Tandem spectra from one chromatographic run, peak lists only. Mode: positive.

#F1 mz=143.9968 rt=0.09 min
56.9652		38
78.9972		34
79.0180		238
84.9598		999
88.0232		122
97.0077		129
102.0129		34
102.9702		200
120.0236		437
120.9808		70
121.9661		64
122.0192		825

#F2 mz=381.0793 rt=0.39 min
70.0654		44
80.9480		828
82.9451		132
110.0712		39
138.9067		84
185.0419		61
196.8649		135
205.0686		76
206.8937		60
219.0476		999
220.0514		43
231.1240		31
254.8243		39

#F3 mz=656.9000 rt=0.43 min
80.9480		312
82.9450		34
365.1056		999
366.1083		105

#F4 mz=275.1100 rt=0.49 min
62.9821		39
70.0653		7
80.9481		98
82.9449		9
84.0807		25
86.0964		8
90.9768		9
96.9219		51
98.9190		66
110.0712		10
129.1025		6
138.0547		17
149.0186		200
156.9481		9
159.0273		6
214.9906		31
275.1099		999

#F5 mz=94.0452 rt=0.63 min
53.0391		37
71.0294		999
80.0346		254

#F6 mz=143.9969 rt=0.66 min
84.9598		999
97.0077		68
102.9703		203
120.0236		228
120.9809		77
121.9661		33
122.0193		407

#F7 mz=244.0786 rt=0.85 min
70.0655		76
84.0807		65
84.9596		64
110.0599		77
128.0705		78
134.1167		63
138.0546		63
181.0979		131
186.9115		117
209.0922		238
226.0700		102
226.1620		108
244.0798		999

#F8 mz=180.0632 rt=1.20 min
56.9653		523
65.9247		49
70.9422		400
72.9375		60
84.9599		203
88.9523		180
97.9915		105
111.9684		544
113.9639		181
115.9637		56
116.0019		303
116.9726		389
116.9860		70
129.9793		298
131.9746		56
134.0129		70
138.0551		323
138.0648		62
139.0590		52
139.9239		72
139.9637		200
139.9814		92
140.0687		95
140.1611		54
156.9746		68
157.9742		308
174.9854		214
180.0635		999

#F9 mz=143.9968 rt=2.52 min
56.9652		31
79.0180		121
84.9598		999
88.0232		64
97.0076		94
102.9702		197
120.0235		300
120.9808		69
121.9661		40
122.0191		593

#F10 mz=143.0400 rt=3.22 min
78.9971		53
79.0180		62
84.9598		920
86.0965		34
97.0076		169
102.0129		78
102.9702		168
120.0235		999
120.9806		62
143.0399		32

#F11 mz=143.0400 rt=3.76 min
56.9653		62
60.9581		52
70.0128		91
78.9972		46
79.0180		599
84.9598		832
88.0232		330
97.0076		198
102.0129		86
102.9702		155
120.0236		999
120.9808		58
143.0397		36

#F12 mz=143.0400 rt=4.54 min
56.9653		85
60.9581		46
70.0128		177
78.9973		30
79.0181		999
84.9598		223
88.0232		482
97.0076		85
102.0130		34
102.9702		41
120.0236		460

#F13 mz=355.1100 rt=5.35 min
168.0768		35
200.0820		34
243.0866		204
244.0936		179
257.1032		184
259.1186		983
260.1222		105
305.0696		999
306.0736		35
323.0815		53

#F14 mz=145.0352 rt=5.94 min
62.9294		77
81.0144		102
90.0197		52
97.0076		66
100.0215		129
103.9555		60
104.0086		33
121.9661		502
122.0192		999
145.0352		74

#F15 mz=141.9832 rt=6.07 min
56.9653		92
70.0129		180
79.0181		999
88.0232		528
118.9674		107
120.0237		52

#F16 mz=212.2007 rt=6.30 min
84.9597		144
88.0758		56
88.9527		854
97.1014		26
106.9631		168
125.9863		52
129.9345		30
129.9791		147
143.9968		91
146.9612		40
147.9452		96
147.9898		275
148.9437		46
212.2009		999

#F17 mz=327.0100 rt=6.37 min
78.1074		39
98.9842		999
111.9002		36
174.9921		151
211.8307		39
222.8995		93
240.9099		248
307.2085		38

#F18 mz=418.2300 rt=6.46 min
57.0703		39
78.0722		32
83.0493		62
90.9767		36
101.0596		41
175.0154		449
179.8549		36
216.9730		31
231.0779		47
275.0669		151
331.1302		999
332.1343		81
382.9587		40
387.1927		649
388.1956		64

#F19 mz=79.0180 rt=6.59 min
52.0188		34
61.0111		263
62.0189		69
63.9981		751
79.0214		999

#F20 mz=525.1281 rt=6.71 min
126.0372		59
131.0633		33
139.0866		60
203.0814		899
204.0848		31
217.0454		57
217.0647		61
229.0973		78
263.0515		790
273.0678		139
289.0669		999
290.0691		58
323.0551		55

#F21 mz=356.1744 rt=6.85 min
56.9652		39
84.9598		350
102.9701		35
237.1160		172
255.1265		931
256.1297		43
268.9107		32
273.1369		381
297.1382		154
315.1472		999
316.1505		69
333.1579		645
334.1624		74
356.1741		100

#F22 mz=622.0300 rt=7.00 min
65.0200		33
99.9950		45
103.0055		33
123.9957		31
125.9916		191
185.9491		58
191.9597		93
204.9741		120
243.9403		34
245.9361		117
247.9328		98
248.9168		42
269.9377		57
274.9321		59
287.9483		106
288.9319		48
289.9430		160
290.9273		112
311.9478		35
331.9543		103
349.9681		33
393.9704		129
413.9748		58
455.9879		38
475.9916		56
477.9871		50
540.0057		154
622.0287		999

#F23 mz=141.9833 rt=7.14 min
56.9652		91
70.0128		200
79.0180		999
88.0231		480
118.9673		114

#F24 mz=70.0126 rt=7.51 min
52.8984		999
67.0692		937

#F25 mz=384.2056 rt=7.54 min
56.9655		41
84.9597		445
265.1470		298
283.1574		999
284.1613		80
301.1678		202
306.1730		88
325.1683		160
343.1789		978
344.1819		119
361.1895		391
384.2053		105

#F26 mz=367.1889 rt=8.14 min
116.9718		392
116.9842		211
131.0000		197
140.0005		93
143.0003		135
145.0160		205
155.0362		88
157.0155		110
158.9949		322
159.0312		86
170.9950		159
173.0106		640
174.9898		658
177.0053		395
181.0524		126
185.0108		163
187.0266		157
189.0054		660
191.0206		177
199.0259		114
203.0210		192
285.1358		150
303.1457		999
304.1490		83
321.1566		670
326.1616		162
339.1678		210
344.1739		132

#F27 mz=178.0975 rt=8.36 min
56.9652		96
57.9352		38
97.9913		44
98.9612		70
116.9718		999
139.9878		424
148.9617		139
171.9776		52

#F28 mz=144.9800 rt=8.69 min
62.9294		175
103.9555		113
120.9649		41
121.9661		999
144.9820		104

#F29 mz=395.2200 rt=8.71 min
116.9718		277
116.9842		176
131.0000		218
140.0002		95
143.0002		152
145.0155		167
157.0158		125
158.9950		368
167.0366		105
170.9953		188
173.0107		558
174.9900		612
177.0055		390
181.0514		151
185.0103		165
187.0262		189
189.0056		702
191.0212		146
195.0686		118
199.0260		157
203.0213		235
209.0834		137
313.1667		382
331.1773		999
349.1884		465
354.1944		198
367.1992		130
372.2030		115

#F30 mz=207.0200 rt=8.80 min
84.9598		50
115.9640		999
116.9724		37
133.9746		336
156.9906		101
165.9909		70
184.0014		120

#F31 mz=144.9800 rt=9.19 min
62.9294		165
103.9554		117
120.9648		31
121.9661		999
144.9820		119

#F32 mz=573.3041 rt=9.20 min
142.9385		128
236.1671		28
241.1608		29
453.3534		108
573.3042		999

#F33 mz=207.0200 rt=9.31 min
115.9640		999
116.9723		42
133.9745		341
156.9906		100
165.1134		46
165.9907		71
184.0013		124

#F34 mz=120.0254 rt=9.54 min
59.8948		63
79.0214		999
96.0444		152

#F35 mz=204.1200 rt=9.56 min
72.9373		65
113.9636		999
122.0710		42
131.9742		427
154.9902		185
162.1025		54
163.0973		74
187.0975		60

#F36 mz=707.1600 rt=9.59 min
73.0470		261
91.0574		999
92.0567		85
93.0541		221
167.0553		266
223.0635		169
225.0417		66
225.0606		159
227.0400		88
285.0096		93
287.0070		263
288.0069		72
299.0612		77
300.0609		156
301.0577		299
302.0593		85
303.0557		81
355.0696		80
356.0735		77
357.0685		427
358.0687		290
359.0652		184
361.0262		249
362.0256		84
363.0240		70
373.0986		78
433.0875		66
707.1694		70

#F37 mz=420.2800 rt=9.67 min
71.0857		54
85.1011		35
90.9766		37
149.0233		139
171.1378		42
251.0808		192
321.1597		999
322.1611		111
350.2005		47
420.2769		273

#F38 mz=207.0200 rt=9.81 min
115.9641		999
116.9726		41
133.9746		334
156.9907		103
165.1136		37
165.9910		70
184.0015		119

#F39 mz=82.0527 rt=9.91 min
54.0342		755
55.0548		157
67.0295		803
82.0525		999

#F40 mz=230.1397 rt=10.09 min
58.8950		34
100.1049		40
118.9494		100
119.9570		79
120.9651		56
136.9600		83
144.9881		59
147.8245		39
148.0869		227
165.9628		226
189.1138		220
230.1419		999

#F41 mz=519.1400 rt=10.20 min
73.0470		133
91.0573		354
114.0733		34
149.0448		215
167.0554		565
168.0558		31
223.0630		46
225.0426		68
239.0948		107
281.0504		111
283.0298		88
299.0611		999
300.0618		117
344.9762		180
359.0286		74
415.0364		63

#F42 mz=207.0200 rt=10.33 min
115.9641		999
116.9725		44
133.9746		343
156.9907		113
165.1136		51
165.9909		68
184.0015		139

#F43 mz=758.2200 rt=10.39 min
50.9765		31
66.0172		33
73.0472		260
91.0574		618
148.9094		31
149.0447		250
167.0556		476
225.0437		202
239.0951		230
281.0495		111
283.0308		44
285.0103		74
299.0614		999
300.0630		64
331.2650		38
344.9750		75
355.0714		171
359.0294		275
415.0397		40
429.0882		59
592.5637		46
636.3825		41

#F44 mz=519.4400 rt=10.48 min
57.0705		80
64.9778		96
90.9767		55
177.0543		610
186.9608		55
210.1942		69
233.1166		77
285.8915		64
299.0600		86
326.4030		60
350.1047		74
464.5388		71
489.6727		64
519.4391		999

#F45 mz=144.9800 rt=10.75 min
62.9294		161
103.9555		118
121.9661		999
144.9821		139

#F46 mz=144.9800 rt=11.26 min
62.9294		166
103.9555		113
121.9661		999
144.9821		134

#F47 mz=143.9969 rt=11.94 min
56.9652		130
61.0076		35
70.0128		357
79.0180		999
88.0232		205
121.9661		83

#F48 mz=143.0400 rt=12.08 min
56.9653		93
60.9581		33
70.0128		246
79.0180		999
84.9598		83
88.0232		380
97.0076		40
120.0236		213

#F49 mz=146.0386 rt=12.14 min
55.9348		49
64.9276		144
64.9550		60
83.0130		32
88.9525		47
88.9682		66
97.0075		121
102.9893		33
105.9538		131
120.0235		42
122.0192		158
123.0230		95
123.9644		999
124.0148		455
128.9508		239
142.0256		75

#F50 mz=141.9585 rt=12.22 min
56.9652		65
60.9580		45
70.0128		126
70.9582		34
72.9374		61
78.9971		48
79.0180		742
88.0232		414
90.9478		33
97.0076		166
100.0242		38
102.0129		77
113.9637		66
118.9675		165
120.0236		999

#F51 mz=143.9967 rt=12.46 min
56.9652		41
70.0128		33
78.9971		36
79.0180		209
84.9597		999
88.0231		102
97.0075		155
102.0130		49
102.9702		205
120.0235		566
120.9806		60
121.9660		49
122.0191		622

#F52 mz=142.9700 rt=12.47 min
70.0128		47
78.9971		48
79.0180		222
84.9597		572
88.0231		122
97.0075		203
102.0129		86
102.9702		107
118.9679		32
120.0235		999
120.9807		41
142.9667		31

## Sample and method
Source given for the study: food fermentation metagenome
Mass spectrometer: Q Exactive
Study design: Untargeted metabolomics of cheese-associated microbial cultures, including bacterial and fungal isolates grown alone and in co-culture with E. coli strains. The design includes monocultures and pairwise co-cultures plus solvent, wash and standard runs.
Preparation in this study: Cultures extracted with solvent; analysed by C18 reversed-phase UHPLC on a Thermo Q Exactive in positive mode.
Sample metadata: treatment: monoculture; method: C18 RP-UHPLC positive, Q Exactive
Data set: cheese cultures - Jan 2018
Accession: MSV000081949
